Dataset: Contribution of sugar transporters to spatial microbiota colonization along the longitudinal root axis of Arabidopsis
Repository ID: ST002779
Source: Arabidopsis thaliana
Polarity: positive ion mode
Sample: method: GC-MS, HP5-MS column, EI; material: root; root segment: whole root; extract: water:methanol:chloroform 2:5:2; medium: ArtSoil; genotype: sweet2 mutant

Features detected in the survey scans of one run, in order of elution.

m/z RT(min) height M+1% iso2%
435.2 19.96 1.6e4 - -
183.0 19.96 1.5e4 18 -
69.0 19.96 1.5e4 - -
101.0 19.96 1.4e4 - -
227.1 19.96 1.3e4 - -
142.1 19.96 1.3e4 - -
163.0 19.96 1.2e4 20 17
317.1 19.96 1.1e4 - -
81.0 19.96 1.1e4 - -
292.1 19.96 1.0e4 - -
109.0 19.96 9.5e3 - -
175.0 19.96 8.9e3 - -
115.0 19.96 8.8e3 - -
141.0 19.96 8.8e3 - -
102.1 19.96 8.8e3 - -
116.0 19.96 8.3e3 - -
318.1 19.96 7.9e3 - -
201.1 19.96 7.8e3 - -
242.1 19.96 7.2e3 - -
153.0 19.96 6.4e3 - -
87.0 19.96 6.3e3 - -
181.0 19.96 6.2e3 - -
277.1 19.96 5.9e3 - -
373.2 19.96 5.3e3 - -
151.0 19.96 5.1e3 20 -
185.0 19.96 4.8e3 - -
85.0 19.96 4.6e3 - -
275.1 19.96 4.6e3 23 -
111.0 19.96 4.4e3 - -
99.0 19.96 4.4e3 - -
278.1 19.96 3.2e3 - -
88.0 19.96 3.2e3 - -
465.2 19.96 3.1e3 - -
154.1 19.96 3.1e3 - -
114.0 19.96 2.9e3 - -
179.0 19.96 2.8e3 - -
299.0 19.96 2.7e3 - -
176.0 19.96 2.7e3 - -
61.0 19.96 2.5e3 - -
182.0 19.96 2.5e3 - -
450.3 19.96 2.3e4 - -
265.0 19.96 2.1e4 27 -
325.0 19.96 1.9e4 32 -
279.1 19.96 1.7e4 - -
339.0 19.96 1.3e4 - -
307.1 19.96 1.1e4 31 21
199.0 19.96 1.1e4 20 -
359.1 19.96 1.0e4 - -
489.1 19.96 1.0e4 47 -
461.0 19.96 9.9e3 43 -
89.0 19.96 8.9e3 - -
303.1 19.96 8.2e3 - -
156.1 19.96 7.5e3 - -
280.1 19.96 7.4e3 - -
463.1 19.96 7.3e3 - -
263.1 19.96 6.9e3 27 -
459.0 19.96 6.6e3 42 -
161.0 19.96 6.2e3 - -
464.2 19.96 6.0e3 - -
304.1 19.96 5.9e3 - -
202.1 19.96 5.3e3 - -
353.1 19.96 4.9e3 - -
235.0 19.96 4.9e3 25 -
374.2 19.96 4.5e3 - -
251.0 19.96 4.3e3 - -
228.1 19.96 4.2e3 - -
377.1 19.96 4.1e3 - -
167.0 19.96 4.1e3 - -
491.1 19.96 3.7e3 45 15
467.2 19.96 3.7e3 47 27
473.0 19.96 3.6e3 - -
414.1 19.96 3.3e3 - -
290.1 19.96 3.1e3 - -
367.1 19.96 2.8e3 24 -
579.2 19.96 2.8e3 49 29
310.9 19.96 2.6e3 35 -
405.1 19.96 2.6e3 - -
537.0 19.96 2.5e3 35 -
330.0 19.96 2.5e3 - -
310.1 19.96 2.5e3 - -
327.0 19.97 2.5e4 31 25
505.2 19.97 2.1e4 33 17
399.0 19.97 1.3e4 - -
475.0 19.97 8.9e3 46 -
289.1 19.97 7.5e3 - -
577.2 19.97 6.9e3 - -
413.1 19.97 6.5e3 - -
535.0 19.97 6.3e3 45 -
400.0 19.97 5.8e3 - -
340.0 19.97 5.2e3 - -
385.0 19.97 4.9e3 39 -
578.2 19.97 4.2e3 - -
285.0 19.97 3.6e3 - -
477.1 19.97 3.2e3 40 22
487.1 19.97 3.2e3 - -
443.1 19.97 2.6e3 - -
387.0 19.97 2.6e3 39 25
383.0 19.97 2.5e3 40 -
563.1 19.97 3.1e3 52 -
533.0 19.97 3.1e3 40 -
270.1 19.98 8.3e3 - -
197.1 19.98 2.4e4 14 -
284.1 20.00 8.2e3 - -
71.1 20.01 4.0e3 - -
98.0 20.01 2.8e3 - -
139.0 20.01 2.5e3 - -
239.2 20.02 1.8e4 20 -
201.1 20.02 8.3e3 - -
313.2 20.02 6.1e3 27 -
213.1 20.02 4.7e3 22 -
111.1 20.02 3.9e3 - -
83.1 20.02 3.7e3 - -
247.1 20.02 3.7e3 - -
97.1 20.02 3.5e3 - -
95.1 20.02 2.9e3 - -
329.2 20.02 5.2e3 33 -
417.2 20.02 4.5e3 38 -
159.0 20.10 4.1e3 - -
143.0 20.10 4.0e3 - -
231.1 20.10 3.5e3 - -
139.1 20.10 3.1e3 - -
84.0 20.10 3.0e3 - -
215.1 20.10 2.5e3 - -
201.1 20.10 1.1e4 - -
131.0 20.10 9.6e3 - -
213.1 20.10 5.5e3 24 -
145.1 20.10 4.7e3 - -
97.0 20.10 4.4e3 - -
98.1 20.10 4.3e3 - -
132.0 20.10 4.2e3 - -
95.1 20.10 4.0e3 - -
85.0 20.10 4.0e3 - -
113.1 20.10 3.5e3 - -
246.1 20.10 3.4e3 - -
70.1 20.10 3.3e3 - -
229.1 20.10 3.1e3 - -
157.0 20.10 3.1e3 - -
84.1 20.10 2.9e3 - -
91.0 20.10 2.8e3 - -
239.2 20.11 2.3e4 19 -
129.0 20.11 9.3e3 - -
313.2 20.11 8.8e3 30 -
329.3 20.11 8.0e3 25 -
117.0 20.11 8.0e3 - -
111.1 20.11 7.4e3 - -
83.1 20.11 5.6e3 - -
71.1 20.11 4.7e3 - -
109.0 20.11 3.2e3 - -
202.1 20.11 2.8e3 - -
172.0 20.11 2.7e3 - -
82.0 20.11 2.5e3 - -
204.1 20.11 1.1e4 - -
247.1 20.11 4.0e3 - -
112.1 20.11 3.3e3 - -
173.0 20.11 2.6e3 - -
185.1 20.11 5.5e3 - -
156.1 20.11 3.6e3 - -
81.0 20.11 2.8e3 - -
386.2 20.11 2.5e3 34 -
363.2 20.14 2.6e3 - -
181.0 20.14 2.9e3 - -
197.0 20.15 3.2e3 - -
204.1 20.29 9.1e3 - -
221.1 20.33 8.1e3 26 20
295.1 20.33 3.9e3 - -
369.0 20.33 2.5e3 - -
356.1 20.44 3.1e3 - -
242.1 20.52 6.3e3 - -
361.2 20.52 6.1e3 31 -
314.1 20.52 4.4e3 - -
243.1 20.52 3.3e3 - -
373.0 20.53 6.5e3 37 -
389.1 20.53 6.4e3 - -
179.1 20.53 5.2e3 - -
467.1 20.53 4.9e3 40 19
156.0 20.53 4.0e3 - -
390.0 20.53 3.6e3 - -
451.1 20.54 1.2e4 47 25
218.1 20.54 1.1e4 - -
355.1 20.54 5.8e3 32 21
218.9 20.54 4.0e3 20 -
529.2 20.54 3.7e3 55 -
466.1 20.54 3.4e3 - -
348.1 20.54 5.6e3 37 20
259.0 20.54 4.2e3 23 17
157.0 20.54 3.0e3 - -
112.1 20.57 1.1e4 - -
71.1 20.57 9.7e3 - -
202.1 20.57 8.7e3 - -
83.0 20.57 5.5e3 - -
70.1 20.58 1.0e4 - -
113.1 20.58 6.2e3 14 -
84.1 20.58 5.1e3 - -
203.1 20.58 4.9e3 - -
98.0 20.58 4.5e3 - -
143.1 20.58 4.5e3 - -
97.1 20.58 3.8e3 - -
139.1 20.58 3.6e3 - -
297.2 20.58 3.3e3 29 -
166.0 20.58 2.9e3 - -
